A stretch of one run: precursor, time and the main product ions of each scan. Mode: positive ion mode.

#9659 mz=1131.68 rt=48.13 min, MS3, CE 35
830.608 <4> / 848.666 <1> / 887.758 <1> / 932.399 <1> / 983.725 <1> / 984.808 <3> / 1087.842 <3> / 1103.792 <100>

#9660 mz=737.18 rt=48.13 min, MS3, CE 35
566.224 <37> / 616.136 <100> / 629.874 <44> / 639.208 <47> / 671.690 <49> / 672.462 <72> / 687.743 <56> / 719.829 <55> / 723.083 <67> / 723.686 <49>

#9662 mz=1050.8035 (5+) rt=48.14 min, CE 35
1838.988 <69> / 1905.054 <95> / 1932.237 <44> / 1961.375 <100> / 1969.246 <58> / 1971.708 <51> / 1979.528 <33> / 1984.231 <87> / 1993.222 <40> / 1994.271 <62>

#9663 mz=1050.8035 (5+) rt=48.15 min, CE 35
1897.251 <9> / 1933.777 <8> / 1959.492 <81> / 1969.405 <7> / 1970.096 <10> / 1980.318 <16> / 1988.086 <21> / 1990.194 <15> / 1994.476 <9> / 1997.064 <100>

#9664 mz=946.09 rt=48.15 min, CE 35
329.100 <13> / 853.411 <34> / 854.523 <38> / 881.189 <41> / 901.358 <22> / 905.618 <15> / 917.510 <100> / 920.647 <41> / 927.629 <28> / 936.798 <85>

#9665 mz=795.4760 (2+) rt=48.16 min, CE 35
671.520 <60> / 722.957 <22> / 728.079 <40> / 736.969 <92> / 742.340 <34> / 830.448 <22> / 1094.884 <40> / 1131.767 <100> / 1151.976 <48> / 1341.761 <77>

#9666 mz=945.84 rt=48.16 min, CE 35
856.526 <27> / 898.338 <66> / 908.111 <37> / 910.143 <40> / 916.160 <31> / 917.764 <69> / 918.875 <59> / 921.527 <100> / 922.540 <46> / 931.021 <38>

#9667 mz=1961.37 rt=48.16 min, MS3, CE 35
1888.066 <36> / 1914.461 <25> / 1916.060 <87> / 1924.513 <100> / 1926.404 <15> / 1931.930 <31> / 1933.352 <25> / 1948.796 <22> / 1952.730 <16> / 1953.923 <27>

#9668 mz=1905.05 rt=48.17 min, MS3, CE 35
1755.806 <100> / 1804.753 <10> / 1808.383 <13> / 1816.454 <10> / 1817.131 <28> / 1852.772 <22> / 1870.687 <10> / 1876.357 <29> / 1890.105 <36> / 1890.755 <34>

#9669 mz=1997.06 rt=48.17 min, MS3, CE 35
1913.181 <6> / 1915.444 <48> / 1920.861 <9> / 1951.998 <28> / 1961.989 <25> / 1971.483 <100> / 1972.783 <11> / 1976.169 <19> / 1982.785 <28> / 1992.292 <32>

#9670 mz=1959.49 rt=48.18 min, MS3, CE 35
1871.445 <100> / 1894.869 <19> / 1907.472 <11> / 1909.310 <21> / 1914.831 <26> / 1934.291 <17> / 1935.218 <12> / 1939.742 <30> / 1940.550 <13> / 1946.655 <12>

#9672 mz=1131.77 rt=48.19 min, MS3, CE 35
351.818 <2> / 674.026 <3> / 887.855 <9> / 969.020 <8> / 984.590 <3> / 1103.662 <100>

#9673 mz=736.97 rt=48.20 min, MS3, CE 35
257.657 <94> / 623.271 <24> / 632.578 <86> / 671.389 <100> / 723.287 <98>

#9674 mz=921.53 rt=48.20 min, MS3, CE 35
455.227 <23> / 741.051 <100> / 836.913 <51> / 893.472 <89>

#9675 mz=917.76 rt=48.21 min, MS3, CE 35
627.707 <51> / 900.753 <100>

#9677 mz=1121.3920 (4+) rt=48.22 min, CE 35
1008.473 <48> / 1092.357 <36> / 1195.958 <77> / 1248.048 <89> / 1348.428 <100> / 1915.338 <46> / 1949.185 <39> / 1953.174 <56> / 1977.188 <40> / 1990.854 <48>

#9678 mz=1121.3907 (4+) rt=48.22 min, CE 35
1765.914 <45> / 1913.516 <50> / 1932.859 <100> / 1941.903 <46> / 1960.977 <36> / 1973.697 <25> / 1977.594 <31> / 1993.470 <58> / 1995.165 <36> / 1999.428 <95>

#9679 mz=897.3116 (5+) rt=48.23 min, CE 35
881.486 <26> / 1881.258 <66> / 1908.681 <52> / 1923.064 <45> / 1931.238 <47> / 1953.645 <61> / 1979.558 <35> / 1984.900 <37> / 1990.998 <100> / 1998.049 <39>

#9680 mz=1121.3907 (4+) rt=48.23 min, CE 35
1195.581 <23> / 1247.821 <39> / 1348.103 <47> / 1925.598 <49> / 1949.989 <73> / 1956.609 <48> / 1967.012 <100> / 1986.484 <31> / 1989.261 <30> / 1991.221 <43>

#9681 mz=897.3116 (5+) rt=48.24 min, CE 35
874.167 <82> / 1064.236 <38> / 1111.859 <43> / 1130.783 <22> / 1870.809 <31> / 1919.922 <22> / 1948.818 <100> / 1968.043 <40> / 1982.479 <28> / 1990.023 <37>

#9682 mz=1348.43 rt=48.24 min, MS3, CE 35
704.506 <12> / 815.821 <16> / 1072.139 <19> / 1097.694 <18> / 1212.400 <86> / 1245.134 <23> / 1277.657 <100> / 1311.093 <15> / 1314.699 <12> / 1315.502 <29>

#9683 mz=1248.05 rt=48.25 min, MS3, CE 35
719.707 <25> / 911.253 <21> / 977.682 <19> / 1024.467 <18> / 1098.352 <17> / 1111.961 <36> / 1139.297 <23> / 1162.951 <25> / 1177.399 <100> / 1196.341 <28>

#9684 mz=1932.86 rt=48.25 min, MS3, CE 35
1839.875 <31> / 1849.728 <12> / 1855.710 <17> / 1861.545 <97> / 1872.829 <100> / 1888.407 <23> / 1896.109 <31> / 1897.248 <71> / 1900.445 <45> / 1908.535 <64>

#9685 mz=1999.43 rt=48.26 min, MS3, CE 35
1915.546 <9> / 1926.628 <10> / 1950.363 <13> / 1957.110 <17> / 1958.120 <36> / 1962.599 <12> / 1981.306 <22> / 1987.053 <100> / 1990.690 <9> / 1993.991 <16>

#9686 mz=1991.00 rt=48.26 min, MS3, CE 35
1882.285 <100> / 1902.002 <11> / 1925.355 <16> / 1931.719 <57> / 1939.980 <16> / 1948.903 <22> / 1961.029 <57> / 1971.422 <16> / 1973.704 <13> / 1977.350 <43>

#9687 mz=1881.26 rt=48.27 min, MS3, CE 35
1787.501 <16> / 1790.343 <27> / 1828.923 <58> / 1832.876 <66> / 1840.312 <16> / 1847.072 <27> / 1861.416 <100> / 1863.052 <16> / 1875.180 <28> / 1876.075 <88>

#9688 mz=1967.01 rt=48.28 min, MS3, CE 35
1908.972 <10> / 1930.038 <10> / 1935.249 <100> / 1937.304 <7> / 1946.571 <6> / 1948.835 <6> / 1950.244 <6> / 1955.992 <6> / 1960.479 <10> / 1961.521 <9>

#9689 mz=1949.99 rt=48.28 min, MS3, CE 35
1875.561 <31> / 1883.123 <57> / 1913.679 <9> / 1915.826 <12> / 1923.086 <28> / 1927.470 <18> / 1939.241 <100> / 1943.274 <65> / 1945.272 <8> / 1946.380 <18>

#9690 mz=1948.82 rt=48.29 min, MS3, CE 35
1821.493 <19> / 1865.735 <83> / 1902.660 <78> / 1906.009 <100> / 1917.813 <29> / 1919.264 <22> / 1930.163 <15> / 1937.104 <37> / 1938.163 <31> / 1942.352 <38>

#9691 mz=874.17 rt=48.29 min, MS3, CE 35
404.417 <9> / 621.468 <14> / 668.577 <13> / 738.459 <7> / 793.084 <100> / 801.224 <11> / 808.281 <9> / 826.633 <12> / 851.634 <73> / 860.737 <18>

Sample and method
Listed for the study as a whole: food metagenome, blank sample
Acquired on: LTQ-FT (Thermo Fisher Scientific)
Sample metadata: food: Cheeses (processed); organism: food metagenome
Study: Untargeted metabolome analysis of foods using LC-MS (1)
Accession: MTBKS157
